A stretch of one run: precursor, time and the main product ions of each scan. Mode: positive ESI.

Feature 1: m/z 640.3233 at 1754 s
100.0484 ... 100, 136.0646 ... 19, 505.3359 ... 11, 410.0165 ... 10, 540.4325 ... 8, 111.0448 ... 8, 215.0883 ... 7, 375.9071 ... 7,
123.0389 ... 6, 102.0695 ... 6

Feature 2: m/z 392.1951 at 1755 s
100.0474 ... 100, 143.0253 ... 70, 140.9189 ... 62, 153.0289 ... 50, 120.0414 ... 48, 180.0268 ... 47, 187.9296 ... 43, 174.1335 ... 42,
197.9671 ... 40, 105.0688 ... 39

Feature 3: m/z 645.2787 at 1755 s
645.2798 ... 100, 573.2573 ... 67, 343.1392 ... 33, 325.1210 ... 21, 574.2540 ... 15, 183.0736 ... 12, 125.0298 ... 12, 415.1490 ... 6,
448.7675 ... 6, 456.8792 ... 6

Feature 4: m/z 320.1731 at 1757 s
100.0493 ... 100, 128.9393 ... 48, 121.0990 ... 40, 158.9111 ... 39, 188.9048 ... 31, 182.9290 ... 24, 156.9556 ... 19, 110.9869 ... 18,
144.9201 ... 18, 211.1867 ... 18

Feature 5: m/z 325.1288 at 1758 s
164.9098 ... 100, 136.8946 ... 34, 237.8944 ... 30, 184.8942 ... 27, 202.9156 ... 26, 112.9874 ... 24, 190.9171 ... 22, 220.9091 ... 22,
120.0824 ... 21, 132.0369 ... 20

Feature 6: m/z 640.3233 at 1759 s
100.0473 ... 100, 136.0616 ... 30, 109.0987 ... 15, 326.9576 ... 11, 115.0342 ... 10, 271.1099 ... 10, 466.0466 ... 7, 267.0815 ... 7,
325.1314 ... 6, 401.7889 ... 5

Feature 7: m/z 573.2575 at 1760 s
573.2538 ... 100, 343.1389 ... 37, 501.2379 ... 12, 271.1105 ... 5, 344.1418 ... 5, 502.2307 ... 4, 253.0961 ... 3, 289.1338 ... 3,
169.1187 ... 3, 253.1409 ... 3

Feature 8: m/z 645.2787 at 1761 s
645.2740 ... 100, 573.2603 ... 63, 574.2539 ... 32, 325.1307 ... 18, 415.1647 ... 17, 343.1363 ... 13, 136.0739 ... 9, 495.9296 ... 7,
502.2329 ... 7, 109.0485 ... 6

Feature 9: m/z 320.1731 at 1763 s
199.9302 ... 100, 140.9593 ... 59, 216.9185 ... 52, 133.8898 ... 48, 145.9395 ... 47, 100.0503 ... 45, 179.0860 ... 38, 123.0592 ... 37,
144.9639 ... 36, 193.0271 ... 35

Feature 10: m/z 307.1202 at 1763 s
217.0491 ... 100, 133.0680 ... 87, 118.0412 ... 75, 161.0596 ... 71, 202.0255 ... 46, 134.0036 ... 36, 146.0383 ... 32, 174.0313 ... 29,
162.0606 ... 26, 142.9577 ... 24

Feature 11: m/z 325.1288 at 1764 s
179.8860 ... 100, 158.8995 ... 83, 230.1170 ... 70, 202.9164 ... 59, 189.9103 ... 58, 138.9244 ... 56, 127.8679 ... 54, 173.0869 ... 47,
220.1011 ... 42, 178.9445 ... 41

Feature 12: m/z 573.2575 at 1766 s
573.2582 ... 100, 343.1359 ... 28, 501.2355 ... 15, 271.1180 ... 9, 344.1407 ... 7, 485.2048 ... 4, 357.1474 ... 3, 370.8192 ... 3,
371.0342 ... 3, 249.9748 ... 3

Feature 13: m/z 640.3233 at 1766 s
100.0487 ... 100, 143.0709 ... 18, 136.0585 ... 17, 538.7718 ... 14, 129.1050 ... 9, 343.1321 ... 8, 335.1884 ... 7, 135.1075 ... 6,
279.9846 ... 5, 334.1851 ... 4

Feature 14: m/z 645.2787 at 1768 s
645.2745 ... 100, 573.2613 ... 98, 325.1220 ... 27, 237.1016 ... 25, 346.1369 ... 19, 235.1072 ... 14, 574.2567 ... 14, 501.2280 ... 12,
343.1431 ... 12, 253.1057 ... 12

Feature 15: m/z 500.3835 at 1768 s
136.0541 ... 100, 129.1051 ... 81, 137.0531 ... 71, 177.1597 ... 68, 309.0070 ... 45, 225.0779 ... 37, 295.1999 ... 31, 202.0415 ... 27,
438.2755 ... 27, 226.8934 ... 25

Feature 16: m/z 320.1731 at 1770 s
100.0493 ... 100, 259.8471 ... 32, 140.9048 ... 25, 155.9596 ... 23, 196.9716 ... 23, 125.0542 ... 20, 250.0736 ... 18, 123.0267 ... 18,
163.9268 ... 17, 114.9226 ... 16

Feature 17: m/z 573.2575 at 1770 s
573.2551 ... 100, 343.1381 ... 34, 501.2286 ... 15, 502.2445 ... 7, 344.1469 ... 5, 271.1250 ... 4, 325.1266 ... 4, 234.0121 ... 3,
365.1346 ... 3, 407.1314 ... 3

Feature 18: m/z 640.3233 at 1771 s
136.0622 ... 100, 100.0464 ... 67, 101.0479 ... 30, 220.1073 ... 28, 125.0682 ... 27, 437.8346 ... 26, 428.0452 ... 24, 573.2379 ... 18,
445.7762 ... 17, 340.9686 ... 14

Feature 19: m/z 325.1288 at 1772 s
150.9149 ... 100, 202.9110 ... 92, 171.8693 ... 92, 123.0753 ... 87, 100.0462 ... 79, 121.0623 ... 76, 220.9160 ... 74, 155.0826 ... 69,
110.9873 ... 57, 156.9539 ... 47

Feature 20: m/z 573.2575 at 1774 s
573.2569 ... 100, 343.1391 ... 56, 501.2358 ... 26, 123.0394 ... 5, 411.8104 ... 5, 304.7735 ... 4, 437.1553 ... 4, 458.1976 ... 4,
502.2402 ... 4, 253.1042 ... 4

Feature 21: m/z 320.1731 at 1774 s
100.0474 ... 100, 143.9221 ... 31, 167.0280 ... 26, 122.9451 ... 15, 176.0815 ... 15, 117.0056 ... 13, 112.9874 ... 13, 172.9357 ... 12,
101.0590 ... 12, 182.9026 ... 10

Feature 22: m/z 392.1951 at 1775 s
100.0504 ... 100, 101.0520 ... 79, 186.9434 ... 61, 212.9119 ... 60, 104.0583 ... 59, 172.9414 ... 58, 273.1655 ... 56, 136.0559 ... 54,
274.8503 ... 53, 176.0571 ... 43

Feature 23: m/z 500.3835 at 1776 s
379.1320 ... 100, 169.8660 ... 63, 375.8022 ... 55, 392.8552 ... 45, 279.1689 ... 40, 179.1010 ... 40, 493.9899 ... 30, 224.0963 ... 30,
467.2661 ... 29, 117.0970 ... 29

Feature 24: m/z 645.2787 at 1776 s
645.2870 ... 100, 573.2635 ... 61, 574.2561 ... 43, 343.1404 ... 25, 325.1141 ... 24, 532.1881 ... 16, 406.7370 ... 9, 400.2618 ... 9,
575.2540 ... 9, 253.1020 ... 9

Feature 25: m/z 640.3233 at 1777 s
100.0478 ... 100, 136.0648 ... 89, 530.7799 ... 28, 421.7902 ... 28, 410.0158 ... 20, 498.9006 ... 16, 231.1203 ... 16, 380.2026 ... 15,
125.0561 ... 14, 256.8419 ... 13

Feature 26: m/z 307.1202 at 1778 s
217.0495 ... 100, 161.0606 ... 35, 202.0275 ... 28, 146.0370 ... 23, 100.9260 ... 17, 133.0612 ... 17, 203.0283 ... 16, 189.0502 ... 14,
218.0565 ... 13, 159.0424 ... 12

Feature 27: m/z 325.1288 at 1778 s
182.9858 ... 100, 244.8777 ... 91, 196.9732 ... 78, 202.9110 ... 71, 106.0764 ... 69, 134.9544 ... 65, 225.8596 ... 57, 138.9681 ... 44,
108.9625 ... 42, 212.0612 ... 41

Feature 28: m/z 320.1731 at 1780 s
100.0456 ... 100, 144.9170 ... 93, 202.9303 ... 68, 241.0436 ... 52, 196.9715 ... 45, 156.9808 ... 41, 114.9057 ... 38, 251.1689 ... 32,
112.9630 ... 32, 125.0547 ... 30

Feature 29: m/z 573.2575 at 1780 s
573.2601 ... 100, 343.1407 ... 33, 344.1432 ... 10, 501.2341 ... 8, 123.0447 ... 5, 136.0576 ... 5, 271.1122 ... 4, 502.2482 ... 4,
362.1149 ... 3, 239.1513 ... 3

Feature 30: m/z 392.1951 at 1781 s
248.0693 ... 100, 100.0472 ... 91, 300.8580 ... 75, 218.9496 ... 39, 183.8932 ... 39, 253.1036 ... 32, 245.0056 ... 32, 102.0744 ... 29,
241.0016 ... 29, 200.8636 ... 28

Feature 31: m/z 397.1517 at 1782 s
220.9163 ... 100, 114.0902 ... 79, 249.1910 ... 71, 171.0718 ... 70, 214.0299 ... 56, 268.9178 ... 47, 136.0627 ... 34, 135.0408 ... 31,
262.8734 ... 30, 290.8821 ... 29

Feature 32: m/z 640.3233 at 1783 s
100.0479 ... 100, 136.0647 ... 67, 101.0451 ... 52, 143.0656 ... 30, 553.2947 ... 27, 229.0509 ... 21, 415.7972 ... 21, 130.0487 ... 18,
324.1046 ... 17, 185.1084 ... 16

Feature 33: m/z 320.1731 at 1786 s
100.0473 ... 100, 153.0559 ... 82, 140.9574 ... 53, 196.9591 ... 49, 273.8302 ... 40, 201.9116 ... 39, 118.9159 ... 32, 146.9289 ... 32,
132.9713 ... 32, 130.9405 ... 30

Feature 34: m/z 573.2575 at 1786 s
573.2553 ... 100, 343.1363 ... 36, 501.2315 ... 21, 271.1154 ... 6, 123.0422 ... 5, 485.2005 ... 4, 431.2148 ... 4, 272.1152 ... 3,
239.1392 ... 3, 277.0758 ... 2

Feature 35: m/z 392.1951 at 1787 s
157.0370 ... 100, 100.0479 ... 68, 262.9576 ... 66, 220.9218 ... 58, 188.9573 ... 56, 171.1053 ... 53, 231.9046 ... 51, 127.0093 ... 48,
158.8810 ... 44, 273.9100 ... 36

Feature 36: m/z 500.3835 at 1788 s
339.1393 ... 100, 339.3729 ... 47, 111.0789 ... 41, 273.1249 ... 39, 377.8474 ... 33, 382.7934 ... 32, 237.0612 ... 30, 294.0221 ... 28,
271.1442 ... 28, 239.1177 ... 27

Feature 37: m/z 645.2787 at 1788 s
645.2769 ... 100, 573.2523 ... 84, 343.1398 ... 25, 325.1306 ... 21, 574.2581 ... 19, 415.1596 ... 18, 421.1556 ... 14, 100.0414 ... 13,
384.9338 ... 11, 503.9622 ... 10

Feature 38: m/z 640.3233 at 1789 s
100.0474 ... 100, 136.0612 ... 67, 343.1572 ... 40, 250.1170 ... 39, 101.0512 ... 35, 197.0816 ... 33, 456.2413 ... 31, 438.7260 ... 30,
139.0685 ... 29, 127.0742 ... 26

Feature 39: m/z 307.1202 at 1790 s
217.0494 ... 100, 161.0595 ... 82, 146.0395 ... 50, 189.0526 ... 30, 202.0261 ... 30, 229.0507 ... 26, 118.0429 ... 23, 102.0467 ... 20,
179.0343 ... 17, 160.0517 ... 17

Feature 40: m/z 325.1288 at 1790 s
202.9144 ... 100, 203.8858 ... 71, 127.8758 ... 65, 220.9143 ... 64, 244.8806 ... 57, 158.9502 ... 46, 168.9342 ... 39, 184.8912 ... 34,
138.9178 ... 34, 215.8593 ... 30

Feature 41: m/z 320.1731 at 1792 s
123.0444 ... 100, 176.9637 ... 98, 100.0521 ... 81, 128.9072 ... 65, 145.9466 ... 60, 223.9260 ... 39, 145.0990 ... 37, 133.8970 ... 34,
168.0791 ... 31, 262.8582 ... 31

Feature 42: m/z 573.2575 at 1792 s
573.2560 ... 100, 343.1392 ... 28, 501.2395 ... 13, 502.2415 ... 7, 344.1348 ... 7, 271.1169 ... 5, 485.1934 ... 3, 184.0661 ... 3,
397.2706 ... 3, 136.0580 ... 2

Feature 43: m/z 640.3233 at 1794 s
100.0468 ... 100, 100.0715 ... 51, 101.0477 ... 14, 223.0898 ... 13, 323.1273 ... 12, 136.0667 ... 10, 466.8429 ... 9, 474.7744 ... 7,
585.2338 ... 7, 559.0839 ... 7

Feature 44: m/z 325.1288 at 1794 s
202.9064 ... 100, 189.9001 ... 33, 220.9066 ... 32, 196.9718 ... 28, 246.8738 ... 27, 306.9136 ... 22, 120.9735 ... 22, 176.8919 ... 21,
162.9211 ... 20, 138.9578 ... 18

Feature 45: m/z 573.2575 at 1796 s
573.2542 ... 100, 343.1381 ... 29, 501.2307 ... 9, 485.2049 ... 5, 271.1178 ... 4, 394.8499 ... 3, 325.1286 ... 3, 143.1129 ... 3,
344.1451 ... 3, 355.1045 ... 3

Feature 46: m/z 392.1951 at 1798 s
183.0811 ... 100, 108.0785 ... 94, 182.9728 ... 88, 287.1376 ... 86, 100.0461 ... 76, 228.9484 ... 61, 302.0644 ... 56, 209.9848 ... 54,
232.8125 ... 50, 337.1935 ... 49

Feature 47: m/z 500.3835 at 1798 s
117.0895 ... 100, 354.1818 ... 81, 249.1578 ... 81, 310.8300 ... 72, 370.9177 ... 68, 348.9001 ... 52, 363.8527 ... 51, 103.9529 ... 49,
285.1005 ... 47, 276.8753 ... 46

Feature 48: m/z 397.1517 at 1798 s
177.9451 ... 100, 249.8837 ... 97, 220.9265 ... 88, 200.8734 ... 81, 246.8839 ... 80, 237.8885 ... 72, 187.0752 ... 66, 218.8600 ... 64,
272.1175 ... 58, 186.9145 ... 49

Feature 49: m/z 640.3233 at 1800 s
100.0481 ... 100, 101.0470 ... 43, 166.1028 ... 43, 136.0552 ... 30, 117.0487 ... 29, 573.2604 ... 29, 311.0771 ... 19, 328.8477 ... 18,
110.0674 ... 17, 183.0574 ... 17

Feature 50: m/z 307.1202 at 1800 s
217.0510 ... 100, 202.0300 ... 89, 161.0591 ... 80, 118.0428 ... 61, 133.0686 ... 60, 146.0375 ... 47, 189.0523 ... 33, 105.0718 ... 33,
186.0689 ... 26, 134.0327 ... 22

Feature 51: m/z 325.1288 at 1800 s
179.0994 ... 100, 133.0966 ... 84, 220.8802 ... 72, 220.9185 ... 69, 225.9767 ... 54, 184.9056 ... 51, 234.0783 ... 50, 238.8344 ... 46,
140.9523 ... 43, 193.1093 ... 42

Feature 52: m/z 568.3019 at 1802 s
100.0479 ... 100, 101.0482 ... 11, 259.1748 ... 10, 125.0623 ... 3, 100.1069 ... 2, 250.8014 ... 2, 194.1202 ... 2, 157.0045 ... 1,
187.0297 ... 1, 143.0724 ... 1

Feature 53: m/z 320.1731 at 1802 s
100.0499 ... 100, 151.0011 ... 40, 216.1400 ... 40, 114.9686 ... 28, 166.8655 ... 25, 313.8427 ... 22, 128.0643 ... 21, 109.1032 ... 21,
198.9288 ... 17, 118.9442 ... 16

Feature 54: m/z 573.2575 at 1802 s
573.2568 ... 100, 343.1387 ... 46, 503.2457 ... 9, 501.2401 ... 8, 227.0896 ... 5, 344.1425 ... 5, 502.2556 ... 4, 430.1348 ... 3,
331.1136 ... 3, 325.1113 ... 3

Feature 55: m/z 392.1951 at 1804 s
100.0459 ... 100, 141.0441 ... 70, 200.9318 ... 64, 239.0912 ... 61, 105.0134 ... 58, 272.8937 ... 41, 220.9099 ... 41, 138.0876 ... 38,
162.0370 ... 37, 204.8635 ... 37

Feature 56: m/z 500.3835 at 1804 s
234.1265 ... 100, 203.9752 ... 52, 200.9354 ... 40, 335.1593 ... 36, 251.0166 ... 36, 355.8659 ... 34, 290.9669 ... 33, 231.0358 ... 33,
127.0539 ... 32, 212.8949 ... 26

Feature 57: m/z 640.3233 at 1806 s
100.0474 ... 100, 136.0629 ... 33, 461.7327 ... 21, 111.0435 ... 18, 278.8932 ... 10, 119.0796 ... 10, 465.9660 ... 10, 500.7719 ... 9,
526.5001 ... 8, 195.1090 ... 7

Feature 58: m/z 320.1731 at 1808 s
100.0475 ... 100, 137.0868 ... 99, 145.0265 ... 85, 202.9030 ... 85, 198.9332 ... 67, 177.0211 ... 57, 247.0687 ... 55, 105.0171 ... 54,
124.9563 ... 48, 229.0608 ... 48

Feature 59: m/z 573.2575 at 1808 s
573.2591 ... 100, 343.1392 ... 47, 501.2388 ... 18, 271.1133 ... 8, 344.1324 ... 5, 196.9907 ... 4, 413.1915 ... 3, 429.2346 ... 3,
378.8358 ... 3, 457.2086 ... 3

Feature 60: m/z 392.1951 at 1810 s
100.0441 ... 100, 172.9389 ... 91, 112.9217 ... 60, 107.0879 ... 52, 291.8404 ... 37, 191.8893 ... 36, 256.9074 ... 33, 136.0640 ... 30,
179.0855 ... 29, 119.0329 ... 28

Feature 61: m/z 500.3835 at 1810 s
117.0894 ... 100, 123.0455 ... 63, 157.0789 ... 54, 175.0885 ... 50, 108.0741 ... 44, 295.1864 ... 44, 205.8831 ... 42, 293.0754 ... 36,
354.9101 ... 27, 235.1105 ... 22

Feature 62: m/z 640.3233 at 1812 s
100.0496 ... 100, 162.0880 ... 40, 136.0604 ... 33, 573.2421 ... 25, 574.2475 ... 17, 377.3396 ... 17, 420.8227 ... 16, 311.1388 ... 15,
487.7972 ... 15, 153.0510 ... 12

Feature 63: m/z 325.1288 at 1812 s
202.9081 ... 100, 115.0236 ... 58, 109.0323 ... 57, 227.8561 ... 50, 220.9146 ... 48, 123.1133 ... 46, 238.8649 ... 46, 194.8883 ... 36,
188.9153 ... 36, 101.9694 ... 36

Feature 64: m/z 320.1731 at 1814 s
100.0480 ... 100, 140.9580 ... 27, 132.9235 ... 24, 119.0839 ... 24, 161.0603 ... 21, 135.0400 ... 17, 149.0563 ... 17, 101.0154 ... 15,
173.9065 ... 15, 176.9573 ... 14

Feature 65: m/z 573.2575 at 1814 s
573.2577 ... 100, 343.1404 ... 34, 501.2322 ... 10, 344.1459 ... 6, 433.2085 ... 5, 271.1127 ... 4, 214.9110 ... 3, 203.0964 ... 3,
485.2188 ... 2, 325.1225 ... 2

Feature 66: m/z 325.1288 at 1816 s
202.9115 ... 100, 193.8902 ... 74, 127.8829 ... 60, 126.8769 ... 56, 157.9524 ... 55, 135.0142 ... 50, 196.9574 ... 47, 222.9185 ... 39,
200.9248 ... 38, 125.8790 ... 36

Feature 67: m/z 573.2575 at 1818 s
573.2543 ... 100, 343.1392 ... 32, 501.2332 ... 16, 344.1357 ... 10, 271.1129 ... 8, 197.0868 ... 4, 502.2268 ... 3, 485.2169 ... 3,
253.1011 ... 3, 326.1443 ... 3

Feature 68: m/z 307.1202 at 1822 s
217.0518 ... 100, 161.0625 ... 87, 202.0286 ... 56, 189.0538 ... 44, 202.9181 ... 30, 133.0676 ... 24, 146.0379 ... 22, 118.0398 ... 19,
128.9381 ... 18, 105.0655 ... 18

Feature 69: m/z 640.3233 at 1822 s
100.0449 ... 100, 143.0726 ... 32, 479.7296 ... 26, 255.1588 ... 23, 356.1454 ... 18, 117.0533 ... 17, 202.1196 ... 13, 325.1214 ... 13,
426.1703 ... 10, 101.0646 ... 10

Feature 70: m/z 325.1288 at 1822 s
202.9113 ... 100, 232.8666 ... 23, 164.8989 ... 23, 117.0055 ... 21, 128.9610 ... 20, 198.8622 ... 20, 220.9144 ... 15, 123.9715 ... 13,
113.0521 ... 13, 172.8566 ... 9

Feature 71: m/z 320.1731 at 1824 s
202.9128 ... 100, 196.9705 ... 99, 132.9221 ... 87, 184.9013 ... 86, 100.0470 ... 81, 198.9309 ... 76, 199.0961 ... 70, 125.0626 ... 70,
142.0790 ... 67, 172.0678 ... 64

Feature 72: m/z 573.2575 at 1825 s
573.2559 ... 100, 343.1409 ... 34, 501.2420 ... 12, 502.2354 ... 7, 344.1501 ... 5, 137.0767 ... 4, 271.1201 ... 3, 100.0466 ... 3,
450.2275 ... 3, 457.1870 ... 2

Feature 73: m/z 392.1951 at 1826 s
100.0460 ... 100, 369.7792 ... 59, 189.0429 ... 59, 205.0553 ... 56, 239.1060 ... 56, 333.1975 ... 54, 274.8868 ... 54, 182.9249 ... 46,
261.0202 ... 45, 102.0265 ... 45

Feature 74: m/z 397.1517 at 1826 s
302.8707 ... 100, 232.1395 ... 88, 280.8789 ... 51, 115.0810 ... 48, 232.9208 ... 46, 100.0479 ... 42, 325.1297 ... 31, 212.9032 ... 27,
384.8158 ... 27, 244.8689 ... 26

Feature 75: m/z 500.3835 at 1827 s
122.0379 ... 100, 214.9154 ... 68, 281.9142 ... 53, 167.0993 ... 52, 340.8670 ... 48, 276.8859 ... 44, 291.9455 ... 39, 222.9413 ... 35,
307.9161 ... 35, 232.1386 ... 28

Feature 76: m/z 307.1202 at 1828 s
217.0498 ... 100, 202.0264 ... 75, 189.0548 ... 59, 161.0591 ... 43, 146.0393 ... 33, 118.0411 ... 31, 218.0525 ... 23, 104.9919 ... 23,
133.0656 ... 17, 223.9772 ... 16

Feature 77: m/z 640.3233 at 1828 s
100.0473 ... 100, 237.1132 ... 44, 447.1467 ... 41, 153.0538 ... 30, 152.0401 ... 30, 402.7604 ... 27, 112.0714 ... 25, 251.0782 ... 24,
213.1097 ... 22, 260.9097 ... 21

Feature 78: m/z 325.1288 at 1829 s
202.9054 ... 100, 255.8036 ... 97, 166.9583 ... 83, 175.8865 ... 79, 139.9153 ... 70, 144.9662 ... 61, 220.9207 ... 60, 191.8914 ... 58,
211.0576 ... 44, 184.8962 ... 44

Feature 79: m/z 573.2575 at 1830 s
573.2574 ... 100, 343.1410 ... 15, 501.2326 ... 12, 271.1154 ... 4, 344.1495 ... 3, 502.2314 ... 3, 433.1491 ... 2, 179.0999 ... 2,
307.1028 ... 2, 397.1599 ... 2

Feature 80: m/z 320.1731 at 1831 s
100.0463 ... 100, 202.9122 ... 15, 161.9051 ... 15, 140.9107 ... 15, 160.9053 ... 12, 156.9210 ... 12, 106.0648 ... 12, 253.8959 ... 9,
193.8553 ... 9, 168.9099 ... 9

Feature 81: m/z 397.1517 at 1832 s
115.0540 ... 100, 258.7908 ... 93, 124.0324 ... 75, 223.9421 ... 58, 214.9374 ... 57, 202.9046 ... 34, 178.1523 ... 32, 110.9542 ... 28,
123.0795 ... 27, 244.9197 ... 27

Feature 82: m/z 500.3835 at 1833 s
121.1036 ... 100, 332.9461 ... 76, 282.8500 ... 56, 152.9005 ... 56, 308.8060 ... 49, 261.9364 ... 47, 155.0289 ... 45, 121.0689 ... 42,
189.0537 ... 37, 348.8488 ... 32

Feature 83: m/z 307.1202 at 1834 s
217.0527 ... 100, 161.0574 ... 67, 146.0347 ... 62, 118.0397 ... 60, 189.0527 ... 58, 202.0262 ... 26, 162.8857 ... 21, 218.0563 ... 18,
174.0277 ... 15, 103.0547 ... 14

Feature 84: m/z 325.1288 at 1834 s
202.9089 ... 100, 134.9637 ... 59, 164.8741 ... 49, 165.9043 ... 46, 150.9211 ... 42, 127.8745 ... 40, 178.9458 ... 40, 128.9591 ... 38,
237.9905 ... 34, 262.8954 ... 33

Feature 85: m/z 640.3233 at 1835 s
136.0611 ... 100, 100.0469 ... 78, 145.0965 ... 33, 332.7887 ... 27, 488.4873 ... 18, 442.8871 ... 18, 117.0525 ... 17, 338.0342 ... 16,
269.1555 ... 15, 315.1270 ... 13

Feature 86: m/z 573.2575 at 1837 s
573.2543 ... 100, 343.1343 ... 55, 501.2365 ... 20, 253.0996 ... 6, 271.1086 ... 5, 502.2415 ... 5, 237.0869 ... 4, 289.1249 ... 3,
100.0486 ... 3, 344.1451 ... 3

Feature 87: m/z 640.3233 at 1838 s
100.0468 ... 100, 207.0614 ... 29, 136.0666 ... 27, 143.0700 ... 14, 573.2446 ... 10, 383.1502 ... 10, 293.1054 ... 9, 492.7982 ... 8,
215.0827 ... 6, 293.1635 ... 6

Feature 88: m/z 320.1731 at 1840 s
202.9002 ... 100, 100.0438 ... 98, 125.0593 ... 91, 219.1113 ... 72, 142.9480 ... 61, 160.9092 ... 58, 129.0150 ... 50, 225.8718 ... 37,
171.8902 ... 37, 302.8702 ... 37

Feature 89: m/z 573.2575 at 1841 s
573.2568 ... 100, 343.1372 ... 34, 501.2325 ... 8, 344.1377 ... 4, 137.0586 ... 4, 314.8844 ... 4, 502.2310 ... 4, 325.1390 ... 3,
213.0668 ... 3, 233.0798 ... 2

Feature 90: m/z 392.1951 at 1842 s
100.0446 ... 100, 220.9256 ... 29, 237.0696 ... 26, 202.9051 ... 26, 247.8578 ... 24, 175.0192 ... 24, 145.0636 ... 20, 321.1763 ... 19,
144.9328 ... 18, 186.0620 ... 18

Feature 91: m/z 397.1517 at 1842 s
223.1012 ... 100, 107.0827 ... 49, 232.8938 ... 48, 127.9243 ... 46, 287.9129 ... 44, 242.0639 ... 40, 122.9487 ... 39, 126.0628 ... 37,
260.8839 ... 37, 144.0160 ... 37

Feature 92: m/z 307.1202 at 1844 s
217.0529 ... 100, 161.0591 ... 49, 133.0684 ... 40, 202.0257 ... 33, 189.0542 ... 25, 218.0631 ... 19, 118.0438 ... 19, 131.0511 ... 18,
146.0355 ... 17, 202.9041 ... 16

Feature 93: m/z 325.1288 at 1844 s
262.8791 ... 100, 203.1094 ... 85, 116.9727 ... 77, 196.9780 ... 70, 193.0990 ... 67, 220.9097 ... 62, 154.9636 ... 56, 138.9539 ... 55,
208.9415 ... 53, 119.0812 ... 52

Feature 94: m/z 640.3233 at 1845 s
100.0469 ... 100, 136.0594 ... 81, 101.0493 ... 80, 148.0748 ... 43, 499.2471 ... 35, 295.1603 ... 34, 245.0734 ... 26, 447.7711 ... 25,
391.9299 ... 24, 474.7473 ... 21

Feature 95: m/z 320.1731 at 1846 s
100.0462 ... 100, 111.9758 ... 43, 202.9077 ... 35, 141.0686 ... 35, 119.0799 ... 27, 140.9076 ... 26, 177.0572 ... 21, 108.0168 ... 20,
103.9540 ... 19, 100.0842 ... 19

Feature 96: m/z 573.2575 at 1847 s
573.2576 ... 100, 343.1372 ... 26, 501.2339 ... 17, 344.1424 ... 12, 502.2345 ... 5, 325.1354 ... 5, 258.9117 ... 4, 253.1021 ... 4,
236.9361 ... 3, 343.6961 ... 3

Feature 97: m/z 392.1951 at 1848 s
100.0462 ... 100, 258.8608 ... 74, 165.0611 ... 71, 168.0622 ... 59, 154.9675 ... 48, 263.8942 ... 42, 129.0201 ... 35, 198.8777 ... 32,
220.9180 ... 31, 230.9552 ... 31

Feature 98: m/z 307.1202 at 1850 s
217.0502 ... 100, 161.0582 ... 81, 202.0261 ... 72, 133.0665 ... 69, 229.0408 ... 67, 133.9990 ... 47, 118.0424 ... 38, 189.0562 ... 30,
174.0410 ... 25, 116.9954 ... 23

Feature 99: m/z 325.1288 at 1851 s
199.0318 ... 100, 202.9049 ... 97, 126.8742 ... 48, 184.8943 ... 44, 106.9938 ... 43, 174.9891 ... 43, 193.8900 ... 42, 149.0899 ... 41,
146.9745 ... 39, 113.0570 ... 38

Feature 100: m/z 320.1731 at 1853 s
154.9577 ... 100, 100.0454 ... 97, 143.0463 ... 82, 122.9490 ... 80, 202.9080 ... 70, 134.9722 ... 70, 142.9452 ... 68, 179.0272 ... 41,
116.9675 ... 39, 192.8775 ... 38

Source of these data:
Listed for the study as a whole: Human, Rat, Mouse, Monkey
MS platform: 6530 QTOF/MS
Material: liver microsomes
Time: 4 h
Title: sildenafil citrate in vitro metabolism data at human, rat, mouse, monkey, dog microsome
Repository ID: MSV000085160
